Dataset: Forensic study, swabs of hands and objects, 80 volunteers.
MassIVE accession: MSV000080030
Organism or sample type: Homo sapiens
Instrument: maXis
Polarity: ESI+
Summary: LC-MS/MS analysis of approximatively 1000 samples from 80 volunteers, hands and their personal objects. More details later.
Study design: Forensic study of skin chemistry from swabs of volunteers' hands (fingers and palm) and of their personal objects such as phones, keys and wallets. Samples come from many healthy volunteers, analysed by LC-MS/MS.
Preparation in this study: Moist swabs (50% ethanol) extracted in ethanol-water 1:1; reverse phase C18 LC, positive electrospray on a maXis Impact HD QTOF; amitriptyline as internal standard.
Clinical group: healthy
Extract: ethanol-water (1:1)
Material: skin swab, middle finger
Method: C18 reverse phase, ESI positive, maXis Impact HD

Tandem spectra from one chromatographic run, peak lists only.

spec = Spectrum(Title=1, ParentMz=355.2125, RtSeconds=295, x=[240.230, 107.087, 177.065, 338.247, 233.231, 242.146, 315.150, 337.158, 312.284, 97.100, 143.091, 227.120, 269.101, 187.069, 251.152, 337.238, 353.234, 171.095, 222.183, 227.213, 294.069, 334.673, 193.112, 201.153, 242.982, 95.085, 241.160, 245.056], relInt=[100, 93, 52, 48, 47, 46, 44, 42, 40, 40, 39, 39, 38, 38, 36, 36, 36, 35, 35, 35, 35, 35, 34, 34, 34, 34, 34, 34])

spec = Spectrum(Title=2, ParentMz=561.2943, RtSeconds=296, x=[559.312, 151.112, 279.160, 547.321, 227.133, 385.311, 259.122, 493.598, 415.230, 175.097, 189.109, 558.079, 355.221, 291.196, 525.171, 111.042, 403.232, 424.484, 525.230, 125.098, 309.110, 543.310, 559.674, 327.976, 546.805, 420.223, 203.066, 134.073], relInt=[100, 97, 90, 72, 71, 63, 61, 61, 59, 58, 58, 57, 56, 55, 54, 53, 53, 52, 52, 51, 51, 51, 51, 50, 50, 48, 47, 46])

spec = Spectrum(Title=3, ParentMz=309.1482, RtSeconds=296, x=[309.145, 162.068, 229.085, 107.050, 137.062, 235.071, 207.079, 178.071, 291.138, 225.073, 277.795, 161.062, 293.185, 168.046, 291.197, 180.109, 206.123, 222.059, 280.106, 142.081, 191.076, 242.084, 285.824, 293.235, 119.088, 130.041, 277.131, 151.112], relInt=[100, 24, 22, 22, 20, 18, 17, 13, 13, 12, 12, 12, 12, 12, 12, 12, 12, 11, 11, 11, 11, 11, 11, 11, 11, 11, 11, 11])

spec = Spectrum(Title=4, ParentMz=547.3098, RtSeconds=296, x=[529.295, 545.301, 547.316, 359.208, 133.117, 414.214, 387.231, 265.140, 375.207, 530.294, 527.474, 267.151, 497.706, 108.015, 121.099, 341.193, 379.360, 231.116, 251.121, 411.096, 239.161, 248.968, 529.345, 383.194, 464.229, 97.098, 415.228, 133.085], relInt=[100, 95, 86, 66, 61, 53, 52, 51, 48, 48, 45, 44, 44, 43, 43, 43, 43, 42, 42, 42, 41, 41, 41, 41, 41, 40, 40, 40])

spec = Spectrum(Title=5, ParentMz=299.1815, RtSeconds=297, x=[299.180, 266.249, 186.108, 236.252, 287.069, 281.248, 142.115, 257.253, 176.114, 123.085, 133.095, 173.135, 164.150, 185.043, 244.108, 277.305, 297.248, 198.150, 99.077, 139.136, 227.061, 266.138, 184.136, 98.984, 113.056, 226.229, 239.228, 254.062], relInt=[100, 27, 17, 17, 16, 15, 15, 14, 14, 13, 13, 13, 13, 13, 13, 11, 11, 11, 11, 10, 10, 10, 10, 10, 10, 10, 10, 10])

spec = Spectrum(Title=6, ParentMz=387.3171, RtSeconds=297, x=[284.256, 266.245, 285.259, 385.296, 114.090, 358.247, 268.250, 166.075, 285.295, 267.154, 309.099, 135.113, 336.133, 208.201, 284.339, 129.960, 326.088, 131.143, 211.116, 226.218, 240.235, 370.239, 175.110, 98.058, 287.160, 296.267, 100.070, 324.096], relInt=[100, 21, 13, 6, 6, 6, 5, 5, 5, 5, 5, 5, 5, 5, 5, 4, 4, 4, 4, 4, 4, 4, 4, 4, 4, 4, 4, 4])

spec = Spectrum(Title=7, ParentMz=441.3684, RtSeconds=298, x=[318.279, 261.105, 319.280, 338.296, 202.093, 322.123, 422.340, 262.117, 320.293, 336.287, 421.340, 207.094, 272.102, 297.152, 194.160, 405.256, 272.063, 125.098, 407.761, 201.076, 155.079, 420.015, 148.070, 348.962, 193.153, 424.230, 218.195, 439.085], relInt=[100, 52, 45, 40, 33, 27, 27, 22, 22, 22, 21, 18, 18, 18, 17, 17, 17, 17, 17, 17, 16, 16, 16, 16, 15, 15, 15, 15])

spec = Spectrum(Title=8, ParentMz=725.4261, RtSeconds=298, x=[725.423, 723.223, 273.063, 251.070, 361.115, 336.149, 89.062, 236.142, 723.358, 255.047, 673.357, 199.119, 322.119, 704.478, 723.456, 437.113, 478.070, 242.241, 177.051, 215.120, 473.253, 133.101, 193.045, 121.064, 389.144, 443.118, 125.091, 133.083], relInt=[100, 43, 26, 24, 23, 21, 19, 19, 19, 19, 19, 18, 17, 17, 16, 16, 16, 16, 15, 15, 15, 15, 15, 14, 14, 14, 14, 14])

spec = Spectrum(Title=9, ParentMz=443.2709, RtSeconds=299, x=[443.272, 261.109, 146.040, 441.249, 320.295, 227.118, 202.094, 149.098, 257.068, 319.289, 441.188, 234.136, 203.091, 203.109, 299.188, 245.146, 135.076, 177.123, 133.060, 165.068, 175.110, 259.032, 172.090, 211.092, 248.137, 329.140, 336.677, 384.253], relInt=[100, 67, 44, 38, 36, 20, 20, 19, 19, 18, 17, 17, 16, 16, 16, 15, 15, 15, 15, 15, 15, 15, 15, 14, 14, 14, 14, 14])

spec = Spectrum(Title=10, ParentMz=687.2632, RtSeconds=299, x=[687.259, 240.242, 226.103, 322.112, 344.156, 669.320, 90.063, 593.198, 234.094, 181.084, 683.304, 146.101, 167.092, 211.136, 227.118, 539.167, 175.108, 184.101, 634.349, 192.163, 335.234, 605.858, 175.070, 419.216, 685.351, 411.161, 466.205, 499.312], relInt=[100, 10, 9, 9, 9, 8, 8, 8, 8, 8, 8, 7, 7, 7, 7, 7, 7, 7, 7, 7, 7, 7, 7, 7, 7, 6, 6, 6])

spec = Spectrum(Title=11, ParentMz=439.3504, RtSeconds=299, x=[318.279, 421.336, 125.093, 319.288, 338.293, 207.040, 287.093, 422.342, 335.350, 127.073, 111.084, 147.039, 199.069, 320.296, 284.331, 317.176, 379.263, 163.082, 269.138, 277.093, 95.084, 187.107, 217.160, 261.090, 291.196, 405.349, 225.040, 305.197], relInt=[100, 38, 22, 21, 20, 20, 17, 16, 16, 14, 14, 14, 14, 14, 13, 13, 13, 12, 12, 12, 12, 12, 12, 12, 12, 12, 12, 12])

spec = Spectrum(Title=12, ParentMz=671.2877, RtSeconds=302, x=[671.286, 669.344, 593.390, 371.149, 403.146, 250.154, 531.201, 195.139, 212.127, 115.083, 117.071, 505.090, 507.305, 551.192, 107.052, 442.775, 152.056, 155.094, 297.108, 470.253, 260.118, 554.558, 159.078, 175.147, 400.186, 655.386, 282.159, 362.137], relInt=[100, 18, 14, 11, 11, 10, 10, 9, 9, 9, 9, 9, 8, 8, 8, 8, 8, 8, 8, 8, 8, 8, 7, 7, 7, 7, 7, 7])

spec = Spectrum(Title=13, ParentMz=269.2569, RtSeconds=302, x=[269.256, 240.229, 183.173, 82.074, 245.068, 234.072, 113.115, 150.094, 185.108, 89.055, 233.145, 97.987, 141.122, 107.090, 114.075, 251.245, 266.936, 133.104, 262.080, 225.232, 243.198, 211.052, 254.246, 195.161, 205.119, 172.168, 227.108, 177.001], relInt=[100, 33, 21, 12, 12, 12, 11, 11, 11, 10, 10, 10, 10, 9, 9, 9, 9, 9, 9, 8, 8, 8, 7, 6, 6, 5, 3, 3])

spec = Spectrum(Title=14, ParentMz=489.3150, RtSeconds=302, x=[298.271, 299.278, 418.110, 112.048, 107.069, 119.088, 154.100, 187.104, 333.133, 139.051, 176.116, 189.127, 133.094, 165.078, 209.156, 217.122, 357.220, 150.133, 249.157, 275.153, 413.273, 105.081, 187.142, 233.167, 235.098, 355.341, 405.328, 453.239], relInt=[100, 82, 54, 49, 49, 48, 47, 44, 44, 43, 43, 43, 43, 43, 43, 43, 43, 42, 42, 41, 41, 40, 40, 40, 40, 40, 39, 39])

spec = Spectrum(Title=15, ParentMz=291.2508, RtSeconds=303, x=[89.064, 275.198, 86.106, 151.067, 275.221, 165.090, 133.099, 152.063, 177.165, 275.243, 151.109, 135.118, 149.095, 275.160, 107.085, 90.061, 153.097, 273.225, 157.103, 207.205, 273.185, 142.094, 120.957, 141.162, 123.115, 185.135, 121.103, 170.106], relInt=[100, 83, 73, 65, 64, 63, 50, 50, 50, 50, 49, 48, 48, 48, 46, 45, 44, 42, 41, 41, 37, 36, 35, 35, 34, 33, 31, 31])

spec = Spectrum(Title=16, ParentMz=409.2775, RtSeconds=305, x=[171.137, 172.140, 409.271, 171.165, 393.248, 107.046, 223.123, 183.155, 217.130, 351.208, 125.093, 143.103, 193.114, 266.167, 407.219, 110.101, 159.110, 123.115, 165.126, 251.170, 299.198, 89.901, 201.976, 209.153, 137.097, 303.210, 343.124, 89.056], relInt=[100, 17, 10, 7, 6, 5, 5, 5, 5, 5, 4, 4, 4, 4, 4, 4, 4, 4, 4, 4, 4, 4, 4, 4, 4, 4, 4, 4])

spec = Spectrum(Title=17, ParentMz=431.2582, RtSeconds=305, x=[133.063, 297.131, 431.261, 111.043, 298.134, 134.066, 360.143, 85.065, 298.274, 343.126, 279.119, 342.132, 203.095, 214.132, 227.121, 105.068, 413.248, 402.160, 365.149, 341.124, 125.109, 373.209, 299.153, 139.053, 182.104, 311.203, 136.918, 229.141], relInt=[100, 42, 42, 18, 14, 13, 13, 13, 11, 11, 10, 10, 10, 10, 9, 9, 9, 9, 9, 8, 8, 8, 7, 7, 7, 7, 7, 7])

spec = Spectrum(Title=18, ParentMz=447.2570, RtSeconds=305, x=[429.245, 245.137, 125.098, 231.120, 217.143, 195.150, 164.106, 281.178, 445.426, 228.128, 400.217, 227.127, 143.109, 149.025, 153.048, 253.080, 141.966, 199.164, 259.147, 349.158, 242.133, 189.108, 405.140, 411.325, 163.094, 171.108, 129.091, 213.112], relInt=[100, 55, 47, 44, 33, 31, 31, 30, 30, 30, 29, 28, 28, 28, 28, 28, 27, 27, 27, 27, 26, 26, 25, 25, 25, 25, 25, 25])

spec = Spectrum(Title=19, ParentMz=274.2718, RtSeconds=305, x=[274.269, 97.062, 178.058, 203.957, 160.079, 111.080, 155.108, 272.246, 116.079, 209.193, 185.132, 95.083, 141.124, 227.207, 201.149, 195.178, 182.217, 255.194, 217.108, 227.144, 97.031, 172.105, 213.220, 113.058, 173.116], relInt=[100, 39, 29, 26, 25, 21, 20, 19, 17, 17, 17, 16, 16, 15, 15, 15, 14, 14, 14, 14, 11, 11, 9, 6, 3])

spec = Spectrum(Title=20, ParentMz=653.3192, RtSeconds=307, x=[341.131, 213.968, 359.134, 343.129, 491.302, 323.118, 421.082, 109.102, 305.104, 364.135, 377.155, 177.947, 364.160, 360.036, 360.139, 653.313, 576.314, 443.348, 309.207, 312.944, 311.941, 527.339, 195.952, 388.184, 615.292, 109.970, 183.206, 251.136], relInt=[100, 64, 39, 37, 29, 28, 27, 27, 27, 26, 25, 25, 24, 22, 21, 20, 19, 18, 18, 18, 17, 17, 17, 16, 16, 16, 16, 16])

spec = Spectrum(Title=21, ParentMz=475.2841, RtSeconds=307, x=[231.179, 283.201, 149.097, 109.100, 393.761, 274.224, 161.094, 98.107, 153.053, 191.136, 241.172, 336.267, 393.189, 228.146, 263.888, 199.110, 336.304, 118.090, 196.165, 275.071, 455.266, 123.045, 136.917, 172.103, 185.135, 361.240, 379.228, 85.063], relInt=[100, 93, 81, 80, 77, 75, 74, 73, 73, 72, 72, 72, 72, 70, 70, 69, 69, 68, 68, 68, 68, 67, 64, 64, 64, 64, 64, 62])

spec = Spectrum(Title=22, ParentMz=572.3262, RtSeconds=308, x=[289.141, 290.149, 569.282, 120.960, 570.282, 385.143, 93.070, 231.149, 556.323, 97.096, 519.369, 173.082, 289.198, 243.136, 165.085, 285.293, 463.727, 308.142, 529.315, 227.124, 266.134, 207.091, 401.240, 436.705, 358.194, 397.209, 557.341, 193.081], relInt=[100, 51, 38, 34, 25, 23, 21, 20, 20, 20, 20, 20, 19, 19, 19, 19, 18, 18, 18, 18, 18, 18, 18, 18, 17, 17, 17, 17])

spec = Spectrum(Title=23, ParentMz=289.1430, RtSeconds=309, x=[120.955, 227.183, 155.071, 269.156, 227.153, 272.145, 218.095, 188.166, 101.059, 207.137, 217.198, 270.213, 261.212, 198.113, 201.087, 229.135, 211.170, 173.090, 214.776], relInt=[100, 50, 48, 42, 42, 42, 41, 39, 35, 35, 33, 30, 25, 22, 22, 20, 16, 9, 4])

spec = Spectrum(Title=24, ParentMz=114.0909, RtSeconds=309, x=[114.091, 96.076], relInt=[100, 15])

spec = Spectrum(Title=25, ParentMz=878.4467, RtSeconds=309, x=[341.127, 323.118, 439.092, 359.141, 607.276, 305.110, 421.098, 613.312, 589.293, 195.958, 177.947, 311.123, 527.334, 409.320, 154.928, 177.061, 364.157, 181.868, 492.300, 305.172, 99.126, 241.122, 357.260, 189.086, 615.317, 858.495, 141.169, 337.113], relInt=[100, 84, 69, 62, 54, 44, 42, 35, 34, 28, 28, 28, 28, 27, 26, 24, 24, 23, 23, 23, 21, 21, 21, 21, 21, 21, 20, 20])

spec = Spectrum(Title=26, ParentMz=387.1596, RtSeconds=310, x=[341.127, 323.123, 154.929, 359.144, 190.953, 382.157, 342.134, 364.139, 335.127, 206.119, 377.170, 177.094, 367.255, 97.064, 360.141, 166.165, 243.167, 307.113, 351.263, 201.110, 283.744, 305.108, 93.068, 99.082, 185.118, 271.951, 341.170, 126.100], relInt=[100, 45, 35, 32, 30, 27, 26, 26, 17, 16, 16, 14, 14, 14, 13, 13, 13, 13, 13, 13, 12, 12, 12, 12, 12, 12, 12, 12])

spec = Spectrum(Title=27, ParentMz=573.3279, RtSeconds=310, x=[289.145, 555.313, 413.213, 311.130, 556.307, 227.128, 243.125, 199.144, 171.097, 120.956, 369.224, 228.131, 290.139, 557.417, 557.313, 123.078, 127.084, 379.286, 165.095, 143.107, 153.091, 221.138, 85.065, 544.339, 231.146, 371.219, 281.205, 571.238], relInt=[100, 86, 82, 78, 72, 59, 55, 51, 49, 46, 43, 41, 40, 39, 38, 37, 36, 32, 31, 30, 29, 29, 28, 28, 28, 28, 27, 27])

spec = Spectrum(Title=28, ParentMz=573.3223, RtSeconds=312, x=[289.139, 311.125, 227.121, 120.957, 553.331, 290.152, 570.314, 290.179, 180.101, 245.139, 282.850, 571.312, 135.062, 387.190, 163.150, 539.323, 197.127, 151.070, 293.228, 341.232, 200.231, 304.128, 523.272, 133.099, 182.099, 389.217, 95.087, 175.076], relInt=[100, 67, 53, 33, 32, 32, 31, 26, 24, 24, 23, 23, 22, 22, 20, 20, 20, 19, 19, 19, 19, 19, 19, 18, 18, 18, 18, 18])

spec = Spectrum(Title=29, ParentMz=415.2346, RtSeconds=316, x=[335.282, 268.266, 310.267, 413.340, 336.278, 227.124, 201.149, 187.106, 158.907, 97.098, 225.228, 213.107, 268.074, 155.106, 337.238, 239.889, 269.259, 336.147, 181.976, 195.142, 133.090, 396.235, 413.264, 165.085, 181.052, 277.215, 141.162, 209.164], relInt=[100, 86, 28, 26, 24, 23, 21, 21, 21, 19, 18, 18, 18, 18, 17, 17, 17, 17, 17, 17, 16, 16, 16, 16, 16, 16, 16, 15])

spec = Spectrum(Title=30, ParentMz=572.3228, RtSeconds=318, x=[227.125, 557.321, 387.238, 171.100, 189.112, 415.229, 289.144, 369.223, 399.234, 120.957, 539.305, 245.133, 125.093, 397.223, 401.236, 275.207, 388.235, 163.086, 570.287, 211.131, 539.340, 102.087, 555.363, 229.144, 315.217, 375.220, 455.264, 259.166], relInt=[100, 97, 69, 66, 57, 57, 56, 52, 48, 46, 36, 36, 33, 33, 31, 27, 26, 25, 25, 24, 24, 23, 23, 22, 22, 22, 22, 22])

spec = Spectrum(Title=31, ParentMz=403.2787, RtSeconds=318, x=[270.240, 341.124, 359.148, 323.120, 398.130, 385.242, 357.134, 383.268, 217.163, 133.110, 150.140, 250.182, 89.079, 113.964, 167.104, 237.086, 97.066, 173.038, 189.171, 177.109, 119.077, 154.924, 271.241, 172.938, 173.119, 371.207, 375.098, 305.102], relInt=[100, 38, 36, 32, 29, 28, 27, 26, 26, 25, 25, 25, 24, 24, 23, 23, 23, 23, 22, 21, 21, 21, 21, 21, 21, 21, 21, 20])

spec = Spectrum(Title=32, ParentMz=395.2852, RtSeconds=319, x=[395.283, 393.246, 175.107, 142.047, 393.343, 307.671, 113.100, 393.218, 251.086, 107.085, 85.067, 119.084, 143.105, 109.096, 138.101, 139.072, 379.303, 205.139, 104.008, 163.145, 201.161, 129.998, 195.122, 359.203, 375.251, 175.042, 125.091, 151.097], relInt=[100, 13, 12, 11, 11, 10, 9, 9, 9, 9, 9, 9, 9, 9, 8, 8, 8, 8, 8, 8, 8, 8, 8, 8, 8, 8, 7, 7])

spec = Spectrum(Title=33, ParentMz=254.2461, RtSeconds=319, x=[254.248, 81.070, 149.085, 169.089, 189.113, 209.141, 95.087, 199.144, 233.157, 182.164, 109.102, 195.097, 214.257, 127.068, 193.192, 197.043, 201.087, 198.161, 212.040, 220.179, 229.273, 109.028, 237.031, 235.211, 179.810, 219.098, 237.166, 141.140], relInt=[100, 50, 43, 43, 42, 41, 40, 39, 36, 35, 34, 34, 31, 30, 30, 30, 30, 29, 26, 25, 25, 23, 21, 19, 18, 14, 10, 7])

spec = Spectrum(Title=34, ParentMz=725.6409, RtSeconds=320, x=[230.246, 459.487, 231.250, 460.488, 461.494, 438.196, 551.327, 254.251, 223.138, 215.158, 177.091, 81.899, 181.124, 239.086, 397.209, 460.407, 671.413, 233.880, 313.040, 203.071, 236.108, 399.192, 708.477, 228.284, 138.120, 437.190, 550.319, 581.309], relInt=[100, 43, 19, 14, 4, 2, 2, 2, 1, 1, 1, 1, 1, 1, 1, 1, 1, 1, 1, 1, 1, 1, 1, 1, 1, 1, 1, 1])

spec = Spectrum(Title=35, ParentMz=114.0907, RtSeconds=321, x=[114.091, 77.968], relInt=[100, 8])

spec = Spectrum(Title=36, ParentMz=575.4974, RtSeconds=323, x=[288.253, 199.167, 268.266, 457.293, 160.966, 179.091, 209.153, 349.232, 554.370, 371.226, 227.204, 555.325, 127.073, 209.115, 191.136, 289.259, 383.249, 121.092, 275.153, 163.142, 387.248, 512.323, 573.043, 144.863, 169.029, 217.185, 441.274, 211.953], relInt=[100, 46, 41, 34, 33, 32, 30, 29, 28, 26, 26, 26, 26, 26, 25, 25, 25, 25, 25, 24, 24, 24, 24, 23, 23, 23, 23, 22])

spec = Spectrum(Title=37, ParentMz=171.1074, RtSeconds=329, x=[169.107, 128.992, 97.991, 101.984, 100.007, 162.101, 169.063], relInt=[100, 99, 87, 79, 66, 65, 54])

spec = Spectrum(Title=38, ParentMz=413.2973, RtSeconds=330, x=[254.243, 223.131, 312.286, 268.902, 111.079, 138.057, 95.015, 231.168, 169.084, 136.125, 281.202, 391.182, 270.067, 310.267, 113.033, 120.086, 163.908, 244.204, 411.229, 129.100, 404.884, 119.083, 392.193, 214.083, 301.189, 319.119, 387.053, 391.144], relInt=[100, 62, 47, 42, 40, 40, 38, 38, 36, 35, 35, 35, 35, 35, 34, 34, 34, 34, 34, 34, 34, 33, 33, 32, 32, 32, 32, 32])

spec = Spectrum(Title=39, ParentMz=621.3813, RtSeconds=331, x=[621.383, 127.149, 113.131, 169.197, 231.229, 311.185, 300.175, 165.131, 100.879, 105.067, 143.001, 173.116, 128.154, 151.068, 308.264, 372.691, 265.143, 123.091, 355.149, 429.231, 285.946, 410.225, 85.101, 309.169, 319.101, 115.060, 601.367, 202.166], relInt=[100, 34, 31, 24, 17, 16, 15, 14, 13, 13, 13, 13, 13, 13, 13, 12, 12, 12, 12, 12, 12, 12, 12, 12, 12, 12, 12, 11])

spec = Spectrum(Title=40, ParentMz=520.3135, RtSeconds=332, x=[440.357, 423.330, 133.084, 349.151, 441.355, 379.305, 137.089, 161.143, 181.121, 441.389, 393.209, 125.093, 325.263, 327.247, 469.277, 289.188, 165.089, 283.158, 425.311, 441.287, 277.099, 379.325, 437.337, 446.224, 451.518, 486.338, 90.065, 185.081], relInt=[100, 63, 25, 19, 17, 16, 16, 15, 15, 15, 15, 15, 15, 14, 14, 14, 14, 13, 13, 13, 13, 13, 13, 13, 13, 13, 13, 13])

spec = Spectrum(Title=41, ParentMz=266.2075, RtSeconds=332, x=[99.114, 206.088, 135.116, 149.020, 189.100, 207.099, 259.118, 165.090, 207.148, 209.113, 266.205, 179.166, 213.130, 235.119, 153.092, 248.168, 250.069, 161.127, 231.110, 249.903, 251.956, 249.074, 248.826, 205.244, 114.945], relInt=[100, 92, 89, 85, 85, 85, 85, 80, 80, 80, 77, 69, 69, 69, 54, 54, 52, 46, 41, 31, 31, 26, 23, 18, 10])

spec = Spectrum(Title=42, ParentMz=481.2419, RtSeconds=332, x=[401.288, 402.289, 327.212, 207.131, 132.121, 345.258, 419.237, 123.076, 133.113, 293.221, 215.184, 463.251, 243.155, 379.154, 221.150, 125.057, 379.280, 259.131, 381.292, 452.347, 275.200, 167.104, 202.172, 211.171, 165.089, 287.170, 325.277, 403.275], relInt=[100, 31, 18, 15, 14, 12, 11, 11, 11, 10, 10, 10, 10, 10, 10, 10, 10, 9, 9, 9, 9, 9, 9, 9, 9, 9, 9, 9])

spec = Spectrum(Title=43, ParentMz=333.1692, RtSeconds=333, x=[253.211, 149.058, 254.216, 105.035, 171.136, 150.064, 331.212, 315.129, 164.881, 149.097, 227.051, 93.074, 123.098, 215.146, 253.077, 255.216, 119.087, 76.030, 137.138, 315.185, 331.284, 166.172, 197.104, 97.066, 277.086, 193.164, 252.259, 77.039], relInt=[100, 33, 20, 16, 12, 11, 10, 7, 7, 7, 7, 6, 6, 6, 6, 6, 5, 5, 5, 5, 5, 5, 5, 5, 5, 5, 5, 4])

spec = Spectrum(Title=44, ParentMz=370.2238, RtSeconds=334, x=[268.262, 269.267, 211.200, 268.330, 149.059, 269.329, 173.114, 111.115, 204.141, 277.146, 235.199, 327.202, 169.089, 139.107, 255.747, 191.178, 201.110, 254.252, 85.023, 193.189, 255.229, 346.208, 93.062, 114.098, 253.166, 345.217, 200.122, 333.274], relInt=[100, 28, 8, 7, 7, 7, 6, 5, 5, 5, 5, 5, 5, 5, 5, 5, 5, 5, 4, 4, 4, 4, 4, 4, 4, 4, 4, 4])

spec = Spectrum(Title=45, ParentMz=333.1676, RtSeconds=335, x=[149.059, 253.213, 150.062, 105.033, 197.004, 315.119, 254.213, 108.085, 171.136, 145.057, 106.039, 214.170, 299.201, 107.056, 178.124, 122.105, 195.117, 315.228, 115.951, 123.895, 100.973, 277.222, 123.957, 312.681, 81.894, 159.097, 253.257, 97.887], relInt=[100, 23, 12, 7, 5, 5, 4, 4, 3, 3, 3, 3, 3, 3, 3, 3, 3, 3, 3, 2, 2, 2, 2, 2, 2, 2, 2, 2])

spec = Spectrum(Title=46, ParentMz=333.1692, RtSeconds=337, x=[253.210, 254.216, 149.057, 147.109, 174.138, 317.283, 331.198, 314.208, 317.229, 104.006, 261.061, 78.040, 139.157, 147.058, 300.702, 105.063, 280.279, 115.041, 255.206, 144.952, 313.191, 183.136, 193.087, 257.125, 149.131, 251.152, 93.085, 149.083], relInt=[100, 49, 15, 14, 13, 12, 12, 12, 11, 11, 11, 10, 10, 10, 10, 9, 9, 9, 8, 8, 8, 8, 8, 8, 8, 8, 7, 7])

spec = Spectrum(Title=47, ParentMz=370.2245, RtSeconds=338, x=[268.261, 282.276, 269.265, 225.139, 347.174, 221.174, 189.106, 262.183, 183.174, 193.153, 190.104, 197.121, 345.213, 191.102, 193.121, 109.098, 113.865, 165.124, 213.063, 242.198, 175.144, 199.818, 327.202, 346.212, 311.220, 329.276, 268.110, 295.233], relInt=[100, 38, 36, 10, 9, 9, 9, 9, 9, 9, 8, 8, 8, 8, 7, 7, 7, 7, 7, 7, 7, 7, 7, 7, 7, 7, 7, 7])

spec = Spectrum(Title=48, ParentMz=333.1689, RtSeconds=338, x=[253.212, 254.214, 149.053, 331.198, 271.237, 121.071, 245.230, 318.270, 163.099, 314.246, 109.097, 161.135, 120.077, 129.057, 255.216, 175.152, 227.204, 214.118, 282.226, 80.942, 97.108, 143.815, 171.101, 314.275, 175.107, 146.100, 163.145, 139.173], relInt=[100, 23, 21, 20, 14, 13, 12, 12, 11, 11, 11, 11, 10, 10, 9, 9, 9, 9, 9, 9, 9, 9, 9, 9, 9, 8, 8, 8])

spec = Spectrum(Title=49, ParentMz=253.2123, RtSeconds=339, x=[253.210, 173.124, 109.071, 137.136, 111.122, 235.165, 217.201, 218.195, 93.072, 153.137, 97.098, 235.235, 219.201, 155.138, 209.153, 183.136, 191.059, 225.738], relInt=[100, 48, 45, 44, 43, 42, 41, 41, 39, 38, 37, 35, 34, 33, 26, 25, 19, 4])

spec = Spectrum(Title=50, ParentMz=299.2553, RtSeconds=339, x=[95.083, 127.109, 281.241, 167.158, 153.161, 147.116, 83.086, 109.098, 139.150, 138.131, 239.148, 97.098, 121.099, 225.189, 256.065, 271.268, 99.097, 155.147, 243.189, 284.189, 163.158, 179.171, 253.260, 263.234, 282.248, 181.127, 182.118, 152.105], relInt=[100, 85, 76, 76, 75, 62, 60, 57, 56, 55, 55, 55, 55, 55, 55, 53, 50, 50, 50, 50, 50, 50, 48, 47, 47, 46, 46, 45])

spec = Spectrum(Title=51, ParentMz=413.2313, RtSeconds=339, x=[103.049, 411.244, 411.227, 104.048, 392.187, 87.916, 198.110, 135.072, 160.120, 180.173, 99.039, 161.142, 211.078, 327.144, 149.095, 223.198, 268.165, 377.287, 398.251, 163.071, 397.371, 199.111, 221.124, 225.168, 253.210, 100.070, 394.022, 257.180], relInt=[100, 25, 20, 18, 13, 13, 11, 11, 11, 11, 10, 10, 10, 10, 10, 10, 10, 10, 10, 10, 10, 10, 10, 10, 10, 9, 9, 9])
